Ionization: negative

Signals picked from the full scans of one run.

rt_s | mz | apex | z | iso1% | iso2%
392 | 101.940 | 6.1e0 | - | - | -
392 | 218.869 | 8.1e0 | - | - | -
393 | 102.949 | 2.2e1 | - | - | -
393 | 545.345 | 7.1e0 | - | - | -
394 | 471.190 | 2.7e1 | - | - | -
394 | 127.872 | 1.5e1 | - | - | -
394 | 183.022 | 1.2e1 | - | - | -
394 | 174.882 | 9.7e0 | - | - | -
394 | 606.329 | 5.4e0 | - | - | -
395 | 125.932 | 9.1e0 | - | - | -
395 | 352.849 | 7.1e0 | - | - | -
395 | 793.327 | 5.1e0 | - | - | -
396 | 102.953 | 2.7e1 | - | - | -
396 | 607.174 | 1.2e1 | - | - | -
396 | 114.938 | 8.1e0 | - | - | -
396 | 160.842 | 6.1e0 | - | - | -
396 | 115.925 | 1.9e1 | - | - | -
396 | 100.933 | 1.5e1 | - | - | -
397 | 471.199 | 2.7e1 | - | - | -
397 | 144.924 | 1.1e1 | - | - | -
398 | 821.306 | 7.1e0 | - | - | -
398 | 207.838 | 7.1e0 | - | - | -
399 | 161.858 | 5.3e0 | - | - | -
399 | 206.972 | 1.8e1 | - | - | -
399 | 492.115 | 1.4e1 | - | - | -
400 | 136.897 | 6.1e0 | - | - | -
400 | 601.279 | 2.3e1 | - | - | -
401 | 134.989 | 1.4e1 | - | - | -
401 | 507.132 | 1.4e1 | - | - | -
401 | 101.944 | 8.1e0 | - | - | -
401 | 135.897 | 3.6e0 | - | - | -
402 | 127.871 | 1.4e1 | - | - | -
402 | 602.260 | 8.1e0 | - | - | -
402 | 677.134 | 6.1e0 | - | - | -
403 | 445.145 | 1.0e1 | - | - | -
403 | 123.906 | 4.1e0 | - | - | -
404 | 490.129 | 2.3e1 | - | - | -
404 | 100.930 | 1.1e1 | - | - | -
405 | 603.333 | 2.5e1 | - | - | -
405 | 114.938 | 1.1e1 | - | - | -
405 | 601.290 | 1.7e1 | - | - | -
405 | 173.870 | 1.6e1 | - | - | -
405 | 619.302 | 7.1e0 | - | - | -
405 | 492.117 | 6.1e0 | - | - | -
406 | 100.936 | 1.7e1 | - | - | -
406 | 103.922 | 1.7e1 | - | - | -
406 | 136.891 | 5.1e0 | - | - | -
407 | 102.950 | 2.5e1 | - | - | -
407 | 125.873 | 1.5e1 | - | - | -
407 | 162.988 | 1.9e1 | - | - | -
407 | 134.990 | 1.2e1 | - | - | -
407 | 172.875 | 7.6e0 | - | - | -
407 | 155.869 | 3.0e0 | - | - | -
408 | 101.944 | 6.9e0 | - | - | -
408 | 199.851 | 4.1e0 | - | - | -
409 | 178.989 | 1.0e1 | - | - | -
409 | 170.833 | 6.1e0 | - | - | -
410 | 183.018 | 1.3e1 | - | - | -
410 | 162.983 | 1.3e1 | - | - | -
410 | 101.935 | 4.1e0 | - | - | -
411 | 100.937 | 1.3e1 | - | - | -
411 | 127.877 | 1.7e1 | - | - | -
411 | 112.989 | 7.1e0 | - | - | -
412 | 145.934 | 1.4e1 | - | - | -
413 | 118.928 | 5.1e0 | - | - | -
413 | 102.949 | 2.7e1 | - | - | -
413 | 160.848 | 1.6e1 | - | - | -
413 | 605.361 | 9.3e0 | - | - | -
414 | 115.920 | 2.7e1 | - | - | -
415 | 115.924 | 2.6e1 | - | - | -
416 | 206.975 | 1.6e1 | - | - | -
416 | 178.979 | 1.2e1 | - | - | -
416 | 162.984 | 1.1e1 | - | - | -
416 | 187.860 | 6.1e0 | - | - | -
417 | 173.873 | 1.4e1 | - | - | -
417 | 144.928 | 8.1e0 | - | - | -
418 | 134.987 | 8.5e0 | - | - | -
418 | 401.811 | 3.0e0 | - | - | -
419 | 190.922 | 7.1e0 | - | - | -
420 | 168.843 | 4.1e0 | - | - | -
420 | 172.869 | 9.2e0 | - | - | -
420 | 441.230 | 4.7e0 | - | - | -
421 | 157.866 | 6.4e0 | - | - | -
421 | 112.982 | 4.1e0 | - | - | -
422 | 123.909 | 7.1e0 | - | - | -
422 | 190.922 | 7.1e0 | - | - | -
422 | 103.924 | 1.3e1 | - | - | -
422 | 677.155 | 1.1e1 | - | - | -
422 | 135.901 | 6.1e0 | - | - | -
423 | 162.983 | 2.0e1 | - | - | -
423 | 117.931 | 1.7e1 | - | - | -
423 | 102.952 | 3.0e1 | - | - | -
423 | 162.842 | 7.1e0 | - | - | -
423 | 505.336 | 7.1e0 | - | - | -
424 | 146.944 | 1.8e1 | - | - | -
424 | 160.845 | 9.1e0 | - | - | -
424 | 141.871 | 6.1e0 | - | - | -
425 | 173.869 | 1.2e1 | - | - | -
425 | 157.868 | 3.0e0 | - | - | -
425 | 183.018 | 1.5e1 | - | - | -
